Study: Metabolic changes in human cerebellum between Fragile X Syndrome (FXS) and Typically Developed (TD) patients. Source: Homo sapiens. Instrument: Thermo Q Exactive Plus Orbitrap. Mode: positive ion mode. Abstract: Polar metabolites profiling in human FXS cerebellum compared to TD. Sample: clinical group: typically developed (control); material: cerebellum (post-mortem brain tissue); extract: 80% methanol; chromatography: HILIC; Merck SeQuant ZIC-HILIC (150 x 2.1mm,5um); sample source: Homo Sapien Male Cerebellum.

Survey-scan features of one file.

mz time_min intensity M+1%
263.074 8.66 1.1e5 -
205.118 8.66 1.1e5 -
380.095 8.66 1.1e5 -
260.027 8.66 8.8e4 -
233.113 8.66 7.3e4 -
311.018 8.66 6.8e4 -
202.108 8.66 3.9e4 -
213.094 8.68 1.1e5 -
186.016 8.68 9.7e4 -
279.048 8.68 8.4e4 -
568.184 8.68 7.4e4 -
215.094 8.68 7.0e4 -
519.179 8.68 4.1e4 -
261.108 8.71 2.1e5 -
373.015 8.71 1.8e5 -
170.042 8.71 1.2e5 -
279.012 8.71 1.1e5 -
214.099 8.71 9.7e4 -
239.106 8.71 6.8e4 -
170.022 8.71 6.1e4 -
388.989 8.71 6.1e4 -
449.133 8.71 5.8e4 -
241.155 8.71 5.6e4 -
431.119 8.73 1.7e5 -
247.002 8.73 1.6e5 -
252.108 8.73 1.3e5 -
212.106 8.73 1.2e5 -
212.085 8.73 1.2e5 -
286.033 8.73 1.0e5 -
150.076 8.73 8.8e4 -
453.100 8.73 8.1e4 -
246.004 8.73 5.4e4 -
83.086 8.73 4.6e4 -
131.034 8.75 2.4e5 -
201.017 8.75 1.9e5 -
252.049 8.75 1.8e5 -
427.151 8.75 1.7e5 -
419.036 8.75 1.2e5 -
203.012 8.75 1.0e5 -
256.017 8.75 8.7e4 -
403.132 8.75 7.9e4 -
441.018 8.75 7.9e4 -
566.089 8.75 7.1e4 -
178.123 8.75 6.7e4 -
429.279 8.75 5.4e4 -
250.058 8.75 5.2e4 -
329.149 8.78 1.3e5 -
131.047 8.78 9.7e4 -
190.107 8.78 8.7e4 -
75.094 8.78 5.0e4 -
395.161 8.80 2.1e5 -
116.071 8.80 2.1e5 -
85.029 8.80 1.8e5 -
246.156 8.80 1.5e5 -
185.071 8.80 1.4e5 -
399.129 8.80 1.2e5 -
148.073 8.80 1.1e5 -
148.041 8.80 8.9e4 -
292.058 8.80 8.3e4 -
352.030 8.80 7.0e4 -
283.998 8.80 5.2e4 -
421.031 8.80 4.5e4 -
177.100 8.83 1.4e5 -
125.000 8.83 1.4e5 -
235.993 8.83 1.1e5 -
399.144 8.83 7.7e4 -
342.139 8.83 7.6e4 -
379.028 8.83 7.2e4 -
401.010 8.83 6.8e4 -
274.274 8.83 6.5e4 -
158.093 8.83 6.2e4 -
387.046 8.83 6.1e4 -
166.086 8.83 4.3e4 -
115.087 8.85 1.9e5 -
220.019 8.85 1.7e5 -
89.108 8.85 1.4e5 -
86.097 8.85 1.3e5 -
114.055 8.85 1.1e5 -
221.113 8.85 1.1e5 -
381.103 8.85 1.1e5 -
133.097 8.85 9.2e4 -
91.055 8.85 5.9e4 -
759.221 8.85 5.4e4 -
130.123 8.85 5.0e4 -
200.103 8.85 4.4e4 -
339.013 8.87 1.6e5 -
358.999 8.87 1.2e5 -
360.995 8.87 5.2e4 -
365.012 8.90 1.7e5 -
424.195 8.90 1.5e5 -
144.066 8.90 1.2e5 -
386.994 8.90 8.6e4 -
470.055 8.90 7.7e4 -
218.150 8.90 6.7e4 -
141.066 8.90 6.1e4 -
95.086 8.90 5.0e4 -
74.024 8.92 2.3e5 -
230.023 8.92 2.1e5 -
285.119 8.92 1.5e5 -
227.010 8.92 1.2e5 -
